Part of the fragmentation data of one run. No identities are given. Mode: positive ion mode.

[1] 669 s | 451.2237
(224.260,0.042) (387.296,0.114) (391.318,0.111) (392.315,1.000) (393.333,0.645) (395.245,0.061)
(405.351,0.038) (406.273,0.070) (410.312,0.040) (415.327,0.122) (421.020,0.065) (433.369,0.438)
(434.225,0.182) (442.396,0.037)

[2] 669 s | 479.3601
(102.128,0.198) (103.131,0.070) (163.052,0.205) (179.048,0.152) (193.063,0.282) (308.197,0.562)
(374.244,0.363) (377.231,0.059) (392.255,1.000) (395.245,0.141) (419.855,0.045) (423.135,0.457)
(447.180,0.050) (460.695,0.063)

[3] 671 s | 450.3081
(377.180,0.033) (392.220,1.000) (393.277,0.024) (418.356,0.023) (432.228,0.097) (433.306,0.106)

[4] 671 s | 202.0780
(97.126,0.049) (129.021,0.044) (141.175,0.686) (142.053,0.956) (143.017,0.038) (144.988,0.055)
(156.092,0.101) (159.195,0.274) (160.062,0.139) (161.003,0.054) (183.196,0.203) (184.228,1.000)
(185.086,0.372) (200.210,0.041)

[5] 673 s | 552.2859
(367.343,0.042) (392.350,0.063) (393.318,0.144) (465.211,1.000) (477.319,0.042) (478.581,0.047)
(492.579,0.042) (493.710,0.063) (494.583,0.060) (516.357,0.058) (517.368,0.045) (533.631,0.060)
(534.413,0.385) (535.254,0.464)

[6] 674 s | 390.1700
(223.125,0.043) (289.248,0.089) (306.214,1.000) (307.192,0.191) (325.247,0.058) (329.228,0.052)
(333.182,0.035) (334.271,0.094) (345.259,0.037) (355.215,0.038) (362.330,0.063) (371.159,0.033)
(372.235,0.559) (373.229,0.100)

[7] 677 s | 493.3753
(102.109,0.769) (363.257,0.022) (381.330,0.033) (392.285,1.000) (393.344,0.091) (394.402,0.076)
(417.163,0.031) (433.349,0.081) (435.301,0.069) (451.246,0.092) (457.273,0.029) (463.347,0.023)
(475.395,0.220) (476.410,0.099)

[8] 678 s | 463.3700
(275.008,0.155) (351.040,0.173) (376.260,0.034) (407.103,1.000)

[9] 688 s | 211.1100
(91.057,0.351) (105.080,0.632) (107.141,0.038) (123.131,0.035) (127.091,0.035) (132.986,0.510)
(141.133,0.045) (147.148,0.033) (151.166,0.036) (165.184,0.175) (193.136,1.000) (193.946,0.029)

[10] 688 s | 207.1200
(91.054,0.297) (109.129,0.031) (123.078,0.037) (129.068,1.000) (137.096,0.050) (149.156,0.020)
(151.113,0.045) (165.145,0.027) (179.104,0.039) (189.072,0.103)

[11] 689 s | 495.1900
(369.181,0.156) (439.173,1.000) (477.377,0.032)

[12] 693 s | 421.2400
(319.149,1.000) (320.122,0.034) (337.167,0.155) (367.331,0.029) (368.359,0.035) (375.234,0.085)
(376.268,0.356) (403.291,0.059) (404.312,0.025)

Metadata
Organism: Homo sapiens
Acquired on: LTQ Orbitrap Velos
Treatment: icMERS-CoV infection
Extract: MPLEx chloroform/methanol, lipid phase
Method: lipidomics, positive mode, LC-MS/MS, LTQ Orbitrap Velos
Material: primary human airway epithelial cells
Time: 48 h
Data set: Primary human airway epithelial cells lipidome response to an icMERS coronavirus
